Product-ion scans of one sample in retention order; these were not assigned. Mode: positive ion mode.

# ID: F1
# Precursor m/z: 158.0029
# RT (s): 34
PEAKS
78.9972|14
97.0076|43
106.9920|61
111.9683|3
125.0025|100
130.0078|2
130.0170|2
148.0182|2
158.0028|2
$$$$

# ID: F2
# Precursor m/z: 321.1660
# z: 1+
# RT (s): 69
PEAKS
125.0710|40
134.0601|33
135.0444|33
152.0706|28
161.0711|22
176.0707|25
177.0661|23
193.0973|75
194.0812|60
235.1079|87
253.1184|85
271.1290|74
289.1396|100
321.1678|76
$$$$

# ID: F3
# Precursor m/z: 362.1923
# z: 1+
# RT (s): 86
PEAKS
110.0601|9
134.0599|11
135.0440|7
152.0705|10
176.0706|13
193.0974|8
194.0811|27
235.1079|14
236.0918|9
253.1187|10
313.1395|10
330.1662|13
345.1661|9
362.1947|100
$$$$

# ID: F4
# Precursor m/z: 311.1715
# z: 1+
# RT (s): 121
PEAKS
81.0450|4
83.0493|5
122.0712|44
123.0790|25
124.0758|3
136.0757|18
148.0865|4
153.1022|12
263.1507|6
265.1181|3
275.1407|3
293.1168|7
293.1610|100
311.1673|84
$$$$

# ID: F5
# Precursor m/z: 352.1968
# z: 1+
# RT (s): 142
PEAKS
83.0494|12
85.0285|27
88.0758|41
97.0648|16
112.0757|22
132.1019|14
143.0703|19
144.1020|54
160.0970|51
174.1125|67
186.1126|21
218.1388|14
288.1446|15
320.1705|100
$$$$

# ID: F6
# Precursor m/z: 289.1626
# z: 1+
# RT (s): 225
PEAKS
214.1101|3
229.1339|10
242.1049|3
257.1285|100
271.1080|5
289.1597|52
$$$$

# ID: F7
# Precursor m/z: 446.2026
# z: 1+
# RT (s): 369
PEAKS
259.0968|24
273.1122|33
291.1232|27
301.1073|29
305.1381|25
319.1179|37
333.1339|41
337.1285|24
351.1446|37
361.1285|24
379.1385|48
397.1516|31
411.1655|37
446.1988|100
$$$$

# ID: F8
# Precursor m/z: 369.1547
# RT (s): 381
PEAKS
83.0492|98
203.1067|69
213.0912|70
217.0862|58
217.1222|59
231.1014|92
245.1172|83
259.0960|67
273.1121|90
291.1225|100
319.1177|69
337.1256|60
351.1436|59
369.1492|88
$$$$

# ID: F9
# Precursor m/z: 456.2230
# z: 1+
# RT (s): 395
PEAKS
117.0547|56
329.1385|65
333.1336|53
343.1544|88
347.1125|57
361.1283|78
361.1657|67
379.1339|52
389.1644|72
403.1773|66
407.1328|67
407.1807|64
421.1460|56
421.1942|100
$$$$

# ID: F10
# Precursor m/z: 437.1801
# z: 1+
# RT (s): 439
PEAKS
107.0856|18
135.0806|18
145.1011|17
157.1009|20
159.0807|17
267.1397|18
271.1326|16
299.1281|24
327.1232|18
341.1382|21
345.1336|19
359.1496|26
387.1445|20
437.1806|100
$$$$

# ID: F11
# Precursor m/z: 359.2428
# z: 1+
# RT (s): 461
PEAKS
81.0697|15
93.0698|15
95.0853|15
109.0646|19
121.1011|17
123.0804|18
127.0758|15
133.1010|19
161.0958|22
189.0909|24
249.1099|19
291.1947|30
341.1763|16
359.2386|100
$$$$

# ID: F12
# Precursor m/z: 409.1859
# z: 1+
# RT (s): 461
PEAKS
215.1068|57
225.1275|59
229.1221|71
243.1385|57
253.1227|64
271.1330|84
285.1490|56
299.1281|89
303.1592|63
313.1431|70
317.1385|58
331.1538|100
359.1467|66
377.1588|62
$$$$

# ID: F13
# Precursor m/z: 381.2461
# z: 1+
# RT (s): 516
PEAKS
79.0544|9
81.0700|13
93.0698|15
95.0855|8
105.0698|9
107.0855|8
109.0648|7
119.0854|7
121.0648|8
121.1011|11
133.1011|10
147.0800|7
177.1272|14
381.2461|100
$$$$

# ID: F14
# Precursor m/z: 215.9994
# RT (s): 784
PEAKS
87.9771|100
173.9886|60
$$$$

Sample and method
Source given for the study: environmental samples
Mass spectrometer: Q Exactive
Preparation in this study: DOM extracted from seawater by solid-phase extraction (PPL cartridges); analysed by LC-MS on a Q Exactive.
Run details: extract: solid-phase extraction (PPL); material: coral reef seawater dissolved organic matter; method: Q Exactive LC-MS; setting: coral reef
Title: DOM - Curacao Coral Reef
Tags: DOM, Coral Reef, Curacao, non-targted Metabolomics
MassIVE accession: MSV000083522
